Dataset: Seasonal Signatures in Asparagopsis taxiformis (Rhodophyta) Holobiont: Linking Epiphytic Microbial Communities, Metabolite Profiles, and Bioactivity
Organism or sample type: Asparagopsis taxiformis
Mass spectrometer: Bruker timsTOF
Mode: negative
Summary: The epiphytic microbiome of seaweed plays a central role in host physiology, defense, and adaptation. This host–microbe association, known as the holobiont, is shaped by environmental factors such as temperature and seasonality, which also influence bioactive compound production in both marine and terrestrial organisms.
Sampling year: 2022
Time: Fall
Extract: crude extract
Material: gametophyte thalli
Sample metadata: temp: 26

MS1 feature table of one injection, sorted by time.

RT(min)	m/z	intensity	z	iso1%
0.11	370.8893	1.1e3	-	-
0.13	310.8781	1.6e3	-	-
0.15	264.9083	1.4e3	-	-
0.26	143.9158	1.5e3	-	-
0.28	270.9431	1.3e3	-	-
0.29	140.9785	1.2e3	-	-
0.51	114.0198	2.3e3	-	-
0.51	299.0992	2.3e3	-	-
0.51	101.0245	2.2e3	-	-
0.57	306.0834	2.0e3	-	-
0.59	246.9814	2.2e3	-	-
0.62	718.3161	1.4e3	-	-
0.64	329.0222	2.0e3	-	-
0.74	217.8879	2.0e3	-	-
0.74	215.8491	1.7e3	-	-
0.74	153.9161	1.3e3	-	-
0.75	172.9409	1.4e3	-	-
0.81	300.8546	1.9e3	-	-
0.90	346.8962	1.6e3	-	-
1.05	117.9288	1.7e3	-	-
1.07	198.9556	1.1e3	-	-
1.12	117.0045	1.4e3	-	-
1.28	117.0047	1.5e3	-	-
1.29	143.9161	1.3e3	-	-
1.33	121.0296	1.6e3	-	-
1.53	180.9583	1.8e3	-	-
1.53	312.9019	1.3e3	-	-
1.55	160.9148	1.9e3	-	-
1.55	346.8777	1.6e3	-	-
1.64	158.9177	2.1e3	-	-
1.64	280.9051	1.9e3	-	-
1.67	148.9621	1.3e3	-	-
1.69	206.9377	1.7e3	-	-
1.84	180.9582	1.3e3	-	-
1.98	264.9262	1.3e3	-	-
2.20	306.8970	1.3e3	-	-
2.32	312.9031	1.6e3	-	-
2.36	350.8703	1.2e3	-	-
2.39	434.8435	1.1e3	-	-
2.56	206.9378	1.1e3	-	-
2.77	262.9075	1.4e3	-	-
2.84	312.9036	1.2e3	-	-
2.85	174.9929	1.8e3	-	-
2.91	264.9264	1.3e3	-	-
3.06	204.9133	1.1e3	-	-
3.08	117.9288	1.5e3	-	-
3.08	116.9510	1.2e3	-	-
3.32	264.9256	1.4e3	-	-
3.32	142.9962	1.3e3	-	-
3.37	346.8774	1.3e3	-	-
3.59	346.8475	1.3e3	-	-
3.63	116.9507	1.4e3	-	-
3.63	308.8848	1.2e3	-	-
3.66	194.8760	1.3e3	-	-
3.69	204.9708	1.4e3	-	-
3.75	174.9926	1.3e3	-	-
3.78	414.8490	1.2e3	-	-
3.81	364.8735	1.6e3	-	-
3.83	198.9543	1.2e3	-	-
3.88	262.9075	1.9e3	-	-
3.88	300.8959	1.2e3	-	-
3.93	361.8667	1.5e3	-	-
4.00	235.9051	1.2e3	-	-
4.02	308.8846	1.3e3	-	-
4.05	311.8925	1.4e3	-	-
4.12	195.9059	1.2e3	-	-
4.14	310.9351	1.3e3	-	-
4.16	306.8978	2.0e3	-	-
4.21	344.8783	1.5e3	-	-
4.35	308.8845	1.4e3	-	-
4.45	291.8962	1.9e3	-	-
4.52	311.8921	1.3e3	-	-
4.59	116.9505	1.1e3	-	-
4.60	310.9353	1.4e3	-	-
4.64	550.2654	1.4e3	-	-
4.65	179.0351	1.9e3	-	-
4.76	376.9071	1.3e3	-	-
4.88	144.9649	1.5e3	-	-
4.92	460.6719	1.8e3	-	-
4.92	462.6700	1.7e3	-	-
5.00	430.8285	1.9e3	-	-
5.02	157.0509	2.2e3	-	-
5.06	311.8928	1.5e3	-	-
5.12	347.8869	1.5e3	-	-
5.20	364.8746	1.6e3	-	-
5.24	184.9680	1.3e3	-	-
5.28	407.0167	1.4e3	-	-
5.34	456.8349	1.4e3	-	-
5.36	246.9428	1.3e3	-	-
5.36	343.0635	1.2e3	-	-
5.43	586.1388	1.6e3	-	-
5.59	444.6484	2.2e3	-	-
5.59	262.9076	1.4e3	-	-
5.64	248.7558	2.1e3	-	-
5.64	254.7493	1.9e3	-	-
5.64	410.6690	1.9e3	-	-
5.64	172.8429	1.2e3	-	-
5.66	184.8228	2.1e3	-	-
5.68	544.5763	1.9e3	-	-
5.68	114.9344	1.3e3	-	-
